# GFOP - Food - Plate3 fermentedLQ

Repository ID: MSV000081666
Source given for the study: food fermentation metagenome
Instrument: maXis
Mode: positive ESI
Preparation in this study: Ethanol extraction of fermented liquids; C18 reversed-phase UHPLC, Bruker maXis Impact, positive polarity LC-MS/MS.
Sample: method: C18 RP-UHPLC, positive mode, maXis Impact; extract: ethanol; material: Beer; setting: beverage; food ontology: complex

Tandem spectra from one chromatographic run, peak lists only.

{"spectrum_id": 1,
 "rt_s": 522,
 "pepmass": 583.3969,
 "ms2": [[389.262, 0.03], [527.160, 0.03], [583.397, 1.00]]}

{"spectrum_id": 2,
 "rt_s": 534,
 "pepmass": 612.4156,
 "ms2": [[389.252, 0.04], [447.291, 0.04], [612.417, 1.00]]}

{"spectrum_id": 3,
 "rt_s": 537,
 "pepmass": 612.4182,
 "ms2": [[447.289, 0.06], [612.417, 1.00]]}

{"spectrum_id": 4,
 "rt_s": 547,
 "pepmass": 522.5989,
 "ms2": [[270.314, 0.05], [365.106, 0.03], [522.600, 1.00]]}

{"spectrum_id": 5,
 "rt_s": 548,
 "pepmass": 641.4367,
 "ms2": [[117.089, 0.03], [186.129, 0.04], [365.102, 0.05], [389.256, 0.04], [407.185, 0.03], [447.293, 0.05], [505.336, 0.03], [641.437, 1.00]]}

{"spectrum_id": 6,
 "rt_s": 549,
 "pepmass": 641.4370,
 "ms2": [[283.261, 0.03], [389.251, 0.03], [447.301, 0.03], [505.346, 0.03], [641.436, 1.00]]}

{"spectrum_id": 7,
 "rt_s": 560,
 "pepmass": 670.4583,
 "ms2": [[117.091, 0.05], [389.252, 0.03], [447.298, 0.03], [621.421, 0.03], [670.456, 1.00]]}

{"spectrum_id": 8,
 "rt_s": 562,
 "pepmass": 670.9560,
 "ms2": [[365.115, 0.18], [505.344, 0.06], [621.422, 0.06], [670.960, 1.00]]}

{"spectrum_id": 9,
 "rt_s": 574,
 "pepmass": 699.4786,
 "ms2": [[337.107, 0.18], [365.104, 0.10], [447.293, 0.04], [699.479, 1.00]]}

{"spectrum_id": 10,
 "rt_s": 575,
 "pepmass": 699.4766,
 "ms2": [[337.104, 0.12], [365.106, 0.16], [447.299, 0.04], [699.478, 1.00]]}

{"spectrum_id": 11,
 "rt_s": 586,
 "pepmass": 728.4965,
 "ms2": [[337.105, 0.41], [338.106, 0.07], [365.107, 0.23], [389.252, 0.04], [447.300, 0.04], [505.342, 0.04], [728.497, 1.00]]}

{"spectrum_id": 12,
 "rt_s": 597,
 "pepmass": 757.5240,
 "ms2": [[175.133, 0.04], [184.077, 0.05], [365.111, 0.08], [445.282, 0.03], [505.337, 0.05], [621.419, 0.03], [679.466, 0.03], [755.463, 0.04], [757.520, 1.00]]}

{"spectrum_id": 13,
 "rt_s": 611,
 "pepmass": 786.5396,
 "ms2": [[184.074, 1.00], [185.075, 0.04], [365.115, 0.03], [786.541, 0.42]]}

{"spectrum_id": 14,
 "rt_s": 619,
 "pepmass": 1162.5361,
 "ms2": [[685.246, 0.04], [701.259, 0.06], [703.256, 1.00], [704.260, 0.34], [705.260, 0.09], [731.253, 0.05], [799.331, 0.03], [801.330, 0.43], [802.332, 0.17], [803.334, 0.05], [1162.529, 0.40]]}

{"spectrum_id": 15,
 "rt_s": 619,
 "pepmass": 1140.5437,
 "ms2": [[527.137, 0.13], [539.140, 0.13], [577.192, 0.11], [595.200, 1.00], [596.203, 0.37], [597.209, 0.08], [607.202, 0.20], [611.211, 0.09], [613.211, 0.54], [614.213, 0.11], [625.212, 0.18], [645.253, 0.18], [646.256, 0.08], [663.265, 0.62], [664.271, 0.39], [665.277, 0.20], [673.247, 0.11], [681.274, 0.88], [682.280, 0.55], [683.279, 0.15], [691.257, 0.31], [692.265, 0.20], [709.266, 0.28], [710.273, 0.18], [760.333, 0.26], [761.337, 0.18], [778.334, 0.21], [779.347, 0.23]]}

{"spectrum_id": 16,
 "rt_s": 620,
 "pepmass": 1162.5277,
 "ms2": [[685.245, 0.05], [701.259, 0.08], [702.268, 0.04], [703.254, 1.00], [704.259, 0.37], [705.260, 0.10], [731.253, 0.05], [801.328, 0.39], [802.332, 0.18], [803.332, 0.04], [1162.530, 0.37]]}

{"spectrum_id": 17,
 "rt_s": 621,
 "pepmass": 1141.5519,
 "ms2": [[527.139, 0.12], [539.138, 0.14], [557.147, 0.09], [577.190, 0.11], [595.200, 1.00], [596.204, 0.32], [597.208, 0.09], [607.200, 0.21], [608.200, 0.09], [613.212, 0.49], [614.214, 0.16], [625.210, 0.21], [645.254, 0.13], [663.263, 0.53], [664.268, 0.42], [665.271, 0.12], [673.242, 0.10], [681.273, 0.89], [682.279, 0.57], [683.283, 0.15], [691.258, 0.31], [692.264, 0.15], [709.266, 0.31], [710.271, 0.12], [760.324, 0.17], [761.336, 0.15], [778.340, 0.17], [779.349, 0.14]]}

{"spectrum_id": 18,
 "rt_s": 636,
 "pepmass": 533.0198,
 "ms2": [[203.055, 0.06], [282.281, 0.05], [299.311, 0.03], [318.791, 0.05], [336.798, 0.05], [354.815, 0.04], [363.177, 0.03], [365.106, 1.00], [366.111, 0.16], [367.120, 0.05], [381.799, 0.05], [426.801, 0.05], [531.387, 0.07]]}

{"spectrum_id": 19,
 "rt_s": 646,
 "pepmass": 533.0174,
 "ms2": [[203.053, 0.04], [282.280, 0.11], [307.114, 0.03], [336.804, 0.05], [365.106, 1.00], [366.108, 0.17], [367.113, 0.04], [381.802, 0.07], [408.791, 0.04], [426.801, 0.09], [531.376, 0.03]]}

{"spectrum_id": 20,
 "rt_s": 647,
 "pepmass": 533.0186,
 "ms2": [[203.058, 0.06], [282.281, 0.10], [318.792, 0.04], [336.803, 0.06], [363.796, 0.04], [365.108, 1.00], [366.110, 0.16], [381.798, 0.05], [426.803, 0.06], [471.798, 0.03]]}

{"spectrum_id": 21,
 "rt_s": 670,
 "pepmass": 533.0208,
 "ms2": [[203.055, 0.03], [336.805, 0.04], [365.107, 0.86], [366.111, 0.15], [381.803, 0.04], [426.794, 0.04], [531.405, 0.04], [531.487, 1.00]]}

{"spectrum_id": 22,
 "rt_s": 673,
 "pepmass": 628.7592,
 "ms2": [[190.901, 0.13], [365.106, 0.35], [409.270, 0.06], [621.422, 0.06], [628.761, 1.00]]}

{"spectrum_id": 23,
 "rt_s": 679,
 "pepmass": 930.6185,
 "ms2": [[87.045, 0.02], [99.081, 0.03], [177.122, 0.04], [190.901, 0.02], [200.122, 0.03], [203.128, 0.02], [229.143, 0.02], [233.177, 0.02], [365.110, 0.09], [417.242, 0.03], [475.281, 0.02], [533.329, 0.03], [534.337, 0.02], [591.375, 0.07], [592.373, 0.03], [649.415, 0.04], [707.462, 0.03], [708.448, 0.02], [765.504, 0.03], [823.530, 0.04], [824.544, 0.03], [881.581, 0.03], [928.128, 0.04], [928.641, 0.04], [930.620, 1.00]]}

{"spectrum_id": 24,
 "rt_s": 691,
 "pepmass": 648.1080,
 "ms2": [[337.104, 0.23], [365.111, 0.14], [366.112, 0.05], [467.311, 0.09], [648.104, 1.00]]}

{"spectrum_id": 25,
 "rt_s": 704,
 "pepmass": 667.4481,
 "ms2": [[87.045, 0.04], [157.126, 0.04], [158.964, 0.05], [190.902, 0.04], [365.105, 0.26], [366.107, 0.05], [389.261, 0.04], [438.294, 0.04], [447.293, 0.07], [452.785, 0.06], [467.319, 0.04], [475.293, 0.04], [667.452, 1.00]]}

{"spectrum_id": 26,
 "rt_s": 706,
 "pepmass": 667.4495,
 "ms2": [[117.091, 0.04], [186.120, 0.04], [311.299, 0.04], [365.106, 0.30], [438.292, 0.04], [475.298, 0.04], [621.418, 0.04], [651.436, 0.04], [667.452, 1.00]]}

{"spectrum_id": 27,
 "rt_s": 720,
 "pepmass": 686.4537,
 "ms2": [[365.109, 0.10], [394.752, 0.07], [466.312, 0.07], [481.300, 0.06], [525.348, 0.08], [671.788, 0.07], [686.452, 1.00]]}

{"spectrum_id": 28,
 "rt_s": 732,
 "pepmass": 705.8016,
 "ms2": [[132.985, 0.06], [365.109, 0.19], [366.109, 0.06], [417.235, 0.05], [423.772, 0.08], [475.289, 0.06], [690.132, 0.09], [690.467, 0.12], [705.800, 1.00]]}

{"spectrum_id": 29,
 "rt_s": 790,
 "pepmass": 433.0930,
 "ms2": [[90.977, 0.35], [158.965, 0.32], [160.036, 0.04], [177.014, 0.04], [184.890, 0.12], [226.952, 0.15], [267.048, 0.03], [365.106, 1.00], [366.110, 0.12]]}

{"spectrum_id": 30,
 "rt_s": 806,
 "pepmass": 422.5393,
 "ms2": [[131.001, 0.62], [149.013, 1.00], [167.023, 0.74], [168.026, 0.17], [297.992, 0.16]]}

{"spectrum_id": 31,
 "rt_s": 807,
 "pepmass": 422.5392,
 "ms2": [[131.002, 0.91], [149.012, 1.00], [167.022, 0.47], [289.955, 0.20]]}
